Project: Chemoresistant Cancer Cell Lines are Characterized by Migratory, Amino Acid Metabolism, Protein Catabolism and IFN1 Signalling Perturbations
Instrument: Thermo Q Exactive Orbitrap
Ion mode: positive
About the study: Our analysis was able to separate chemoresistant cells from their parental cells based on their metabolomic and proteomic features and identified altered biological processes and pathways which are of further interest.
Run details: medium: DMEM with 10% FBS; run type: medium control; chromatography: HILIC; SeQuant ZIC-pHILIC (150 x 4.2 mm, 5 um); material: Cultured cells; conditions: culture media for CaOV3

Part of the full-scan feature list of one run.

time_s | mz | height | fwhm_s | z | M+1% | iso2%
743 | 297.0799 | 1.0e6 | 12 | - | - | -
744 | 229.1546 | 3.1e6 | 13 | - | - | -
744 | 253.1158 | 2.8e6 | 10 | - | - | -
744 | 309.9499 | 2.8e6 | 14 | - | - | -
744 | 116.7047 | 2.4e6 | 15 | - | - | -
744 | 246.0297 | 1.2e6 | 7 | - | - | -
744 | 488.2959 | 1.0e6 | 12 | - | - | -
744 | 207.0015 | 7.7e5 | 5 | - | - | -
745 | 160.0345 | 2.8e6 | 14 | - | - | -
745 | 121.0813 | 2.6e6 | 17 | - | - | -
745 | 390.1615 | 1.1e6 | 6 | - | - | -
745 | 121.0873 | 1.1e6 | 16 | - | - | -
746 | 116.0922 | 3.0e6 | 5 | - | - | -
746 | 116.0951 | 2.1e6 | 6 | - | - | -
747 | 328.1614 | 3.3e6 | 20 | - | - | -
747 | 307.9515 | 3.0e6 | 15 | - | - | -
747 | 143.0818 | 1.7e6 | 13 | - | - | -
747 | 476.3296 | 1.4e6 | 12 | - | - | -
748 | 116.0350 | 3.7e6 | 15 | - | - | -
748 | 205.0034 | 1.7e6 | 15 | - | - | -
748 | 164.9816 | 1.1e6 | 24 | - | - | -
749 | 856.1387 | 1.7e6 | 5 | - | - | -
750 | 116.0450 | 1.1e6 | 15 | - | - | -
750 | 398.8824 | 9.3e5 | 14 | - | - | -
751 | 341.7639 | 2.6e6 | 34 | - | - | -
751 | 950.7064 | 1.6e6 | 8 | - | - | -
751 | 200.0273 | 1.3e6 | 15 | - | - | -
751 | 233.9275 | 9.7e5 | 7 | - | - | -
752 | 331.2546 | 1.1e6 | 11 | - | - | -
752 | 285.8169 | 1.0e6 | 66 | - | - | -
752 | 227.1874 | 7.5e5 | 19 | - | - | -
753 | 144.9627 | 2.8e6 | 7 | - | - | -
753 | 145.0051 | 1.9e6 | 12 | - | - | -
753 | 227.6770 | 1.4e6 | 11 | - | - | -
753 | 146.9603 | 1.2e6 | 5 | - | - | -
753 | 182.0920 | 1.1e6 | 10 | - | - | -
753 | 195.1058 | 1.1e6 | 13 | - | - | -
753 | 229.1814 | 9.2e5 | 9 | - | - | -
753 | 147.0029 | 7.6e5 | 6 | - | - | -
753 | 600.4039 | 6.8e5 | 9 | - | - | -
753 | 167.1039 | 1.2e6 | 12 | - | - | -
754 | 277.2296 | 7.1e5 | 15 | - | - | -
756 | 147.0279 | 6.8e5 | 104 | - | - | -
756 | 146.9961 | 6.8e5 | 5 | - | - | -
756 | 123.9550 | 6.8e5 | 33 | - | - | -
757 | 133.0607 | 3.5e6 | 10 | - | - | -
757 | 950.9303 | 1.9e6 | 9 | - | - | -
757 | 115.0505 | 1.7e6 | 8 | - | - | -
757 | 212.8973 | 1.2e6 | 40 | - | - | -
757 | 257.1509 | 9.9e5 | 28 | - | - | -
757 | 855.8394 | 7.6e5 | 5 | - | - | -
757 | 213.1233 | 6.7e5 | 17 | - | - | -
758 | 951.2610 | 9.7e5 | 10 | - | - | -
758 | 243.1327 | 8.5e5 | 10 | - | - | -
758 | 440.1568 | 7.5e5 | 11 | - | - | -
759 | 146.9683 | 1.5e6 | 106 | - | - | -
759 | 228.2687 | 6.8e5 | 24 | - | - | -
759 | 150.0586 | 6.6e5 | 26 | - | - | -
760 | 255.1008 | 3.5e6 | 15 | - | - | -
761 | 950.8195 | 1.6e6 | 22 | - | - | -
762 | 145.0288 | 1.3e6 | 47 | - | - | -
762 | 855.6382 | 1.1e6 | 8 | - | - | -
762 | 146.9995 | 9.7e5 | 13 | - | - | -
763 | 238.9148 | 1.3e6 | 67 | - | - | -
763 | 161.0922 | 1.2e6 | 19 | - | - | -
763 | 288.2534 | 1.1e6 | 43 | - | - | -
763 | 504.7093 | 9.7e5 | 5 | - | - | -
763 | 383.2175 | 7.2e5 | 25 | - | - | -
763 | 322.8673 | 6.8e5 | 19 | - | - | -
763 | 134.0813 | 1.8e6 | 18 | - | - | -
763 | 273.0407 | 1.5e6 | 43 | - | - | -
763 | 855.9394 | 1.3e6 | 17 | - | - | -
763 | 95.0605 | 1.2e6 | 109 | - | - | -
763 | 272.2332 | 8.2e5 | 11 | - | - | -
763 | 246.8764 | 7.9e5 | 11 | - | - | -
763 | 149.0231 | 6.9e5 | 32 | - | - | -
764 | 344.1341 | 1.2e6 | 18 | - | - | -
764 | 856.1381 | 1.0e6 | 5 | - | - | -
765 | 144.9342 | 1.0e6 | 20 | - | - | -
766 | 332.0089 | 9.1e5 | 15 | - | - | -
766 | 429.1013 | 8.6e5 | 14 | - | - | -
766 | 215.0944 | 8.5e5 | 33 | - | - | -
767 | 205.1184 | 2.5e6 | 12 | - | - | -
767 | 145.0009 | 2.1e6 | 20 | - | - | -
767 | 91.0543 | 7.8e5 | 11 | - | - | -
768 | 204.0632 | 2.2e6 | 13 | - | - | -
768 | 212.0742 | 1.3e6 | 15 | - | - | -
768 | 182.0948 | 1.0e6 | 10 | - | - | -
769 | 281.8201 | 1.8e6 | 88 | - | - | -
769 | 182.0647 | 1.7e6 | 14 | - | - | -
769 | 327.8466 | 1.5e6 | 43 | - | - | -
769 | 276.1958 | 1.2e6 | 60 | - | - | -
769 | 387.2488 | 9.4e5 | 74 | - | - | -
769 | 182.1073 | 9.0e5 | 6 | - | - | -
769 | 121.0648 | 7.1e5 | 13 | - | - | -
770 | 275.0391 | 8.0e5 | 28 | - | - | -
771 | 104.0708 | 2.5e6 | 34 | - | - | -
771 | 287.0279 | 1.3e6 | 15 | - | - | -
771 | 502.7111 | 1.2e6 | 38 | - | - | -
771 | 363.1550 | 1.1e6 | 8 | - | - | -
771 | 414.7811 | 8.2e5 | 32 | - | - | -
771 | 130.1591 | 7.9e5 | 30 | - | - | -
771 | 128.0709 | 7.5e5 | 23 | - | - | -
772 | 147.0440 | 3.4e6 | 15 | - | - | -
772 | 386.1453 | 1.6e6 | 12 | - | - | -
772 | 1069.6705 | 1.5e6 | 15 | - | - | -
772 | 124.0870 | 1.3e6 | 25 | - | - | -
772 | 333.8112 | 1.1e6 | 5 | - | - | -
772 | 212.1162 | 1.1e6 | 26 | - | - | -
772 | 118.0653 | 9.3e5 | 15 | - | - | -
772 | 223.1075 | 7.4e5 | 13 | - | - | -
772 | 151.8616 | 7.1e5 | 59 | - | - | -
773 | 119.0494 | 3.6e6 | 15 | - | - | -
773 | 226.0450 | 3.0e6 | 16 | - | - | -
773 | 248.0270 | 2.4e6 | 16 | - | - | -
773 | 236.0728 | 1.2e6 | 20 | - | - | -
773 | 174.0851 | 7.1e5 | 15 | - | - | -
773 | 171.1491 | 6.7e5 | 42 | - | - | -
773 | 175.1192 | 1.6e6 | 35 | - | - | -
773 | 328.1060 | 1.1e6 | 15 | - | - | -
773 | 951.1506 | 1.1e6 | 9 | - | - | -
773 | 274.0922 | 1.1e6 | 17 | - | - | -
773 | 188.0354 | 1.0e6 | 11 | - | - | -
773 | 167.0568 | 8.1e5 | 15 | - | - | -
773 | 153.0759 | 7.9e5 | 9 | - | - | -
773 | 182.1031 | 7.2e5 | 14 | - | - | -
773 | 107.0491 | 6.9e5 | 15 | - | - | -
774 | 285.0298 | 2.8e6 | 15 | - | - | -
774 | 197.0898 | 9.4e5 | 23 | - | - | -
775 | 229.1183 | 8.2e5 | 25 | - | - | -
776 | 235.0806 | 2.0e6 | 24 | - | - | -
776 | 290.2096 | 9.9e5 | 25 | - | - | -
776 | 88.0758 | 9.1e5 | 29 | - | - | -
776 | 229.1814 | 7.9e5 | 26 | - | - | -
776 | 178.1226 | 7.0e5 | 26 | - | - | -
776 | 104.9591 | 6.7e5 | 27 | - | - | -
777 | 325.8489 | 2.5e6 | 68 | - | - | -
777 | 202.0825 | 2.1e6 | 18 | - | - | -
777 | 144.9979 | 2.0e6 | 40 | - | - | -
777 | 1069.7969 | 1.1e6 | 39 | - | - | -
777 | 172.0672 | 9.9e5 | 11 | - | - | -
777 | 130.0499 | 7.3e5 | 25 | - | - | -
778 | 192.0303 | 7.0e5 | 20 | - | - | -
779 | 145.0047 | 2.2e6 | 9 | - | - | -
779 | 950.7076 | 1.2e6 | 5 | - | - | -
780 | 277.0828 | 1.5e6 | 11 | - | - | -
782 | 156.1022 | 7.1e5 | 16 | - | - | -
783 | 950.6025 | 7.1e5 | 10 | - | - | -
783 | 855.7396 | 8.7e5 | 9 | - | - | -
784 | 145.0081 | 7.0e5 | 15 | - | - | -
785 | 123.9645 | 2.8e6 | 118 | - | - | -
785 | 145.0027 | 2.4e6 | 14 | - | - | -
785 | 144.9588 | 1.6e6 | 11 | - | - | -
785 | 146.9571 | 7.9e5 | 7 | - | - | -
785 | 1069.5436 | 7.2e5 | 9 | - | - | -
785 | 131.9617 | 6.8e5 | 29 | - | - | -
785 | 228.2687 | 6.5e5 | 15 | - | - | -
786 | 191.1029 | 1.2e6 | 19 | - | - | -
786 | 147.0005 | 1.1e6 | 7 | - | - | -
788 | 855.9386 | 1.2e6 | 6 | - | - | -
788 | 210.8989 | 1.1e6 | 35 | - | - | -
788 | 246.8764 | 9.8e5 | 16 | - | - | -
789 | 330.1237 | 7.2e5 | 23 | - | - | -
791 | 800.8103 | 7.3e5 | 16 | - | - | -
792 | 144.9648 | 1.8e6 | 20 | - | - | -
792 | 147.0020 | 1.0e6 | 9 | - | - | -
792 | 146.9626 | 7.8e5 | 22 | - | - | -
793 | 244.8785 | 2.2e6 | 19 | - | - | -
793 | 242.8806 | 2.1e6 | 18 | - | - | -
793 | 196.8844 | 1.4e6 | 105 | - | - | -
793 | 259.0923 | 1.4e6 | 14 | - | - | -
793 | 144.9346 | 1.3e6 | 22 | - | - | -
793 | 215.0355 | 1.2e6 | 56 | - | - | -
793 | 422.7440 | 6.7e5 | 34 | - | - | -
793 | 144.9941 | 3.9e6 | 104 | - | - | -
793 | 146.9926 | 1.8e6 | 103 | - | - | -
793 | 146.9898 | 1.6e6 | 42 | - | - | -
793 | 130.0863 | 8.2e5 | 21 | - | - | -
793 | 335.8090 | 6.6e5 | 26 | - | - | -
795 | 144.9665 | 1.8e6 | 21 | - | - | -
795 | 146.9641 | 8.5e5 | 17 | - | - | -
795 | 225.1315 | 7.0e5 | 21 | - | - | -
795 | 143.0813 | 6.7e5 | 8 | - | - | -
796 | 309.1292 | 2.5e6 | 29 | - | - | -
798 | 145.0036 | 1.7e6 | 7 | - | - | -
798 | 147.0028 | 7.9e5 | 6 | - | - | -
799 | 172.0670 | 2.1e6 | 15 | - | - | -
799 | 210.0173 | 7.1e5 | 13 | - | - | -
800 | 149.0269 | 9.7e5 | 14 | - | - | -
800 | 120.9823 | 7.1e5 | 34 | - | - | -
802 | 1069.7969 | 7.8e5 | 6 | - | - | -
802 | 621.3821 | 7.3e5 | 19 | - | - | -
803 | 188.0353 | 2.3e6 | 15 | - | - | -
803 | 145.0301 | 1.3e6 | 41 | - | - | -
803 | 188.1029 | 2.1e6 | 16 | - | - | -
806 | 117.0660 | 1.1e6 | 16 | - | - | -
807 | 145.0047 | 1.8e6 | 8 | - | - | -
808 | 351.1584 | 1.0e6 | 17 | - | - | -
808 | 950.8185 | 8.4e5 | 5 | - | - | -
808 | 176.0916 | 8.0e5 | 12 | - | - | -
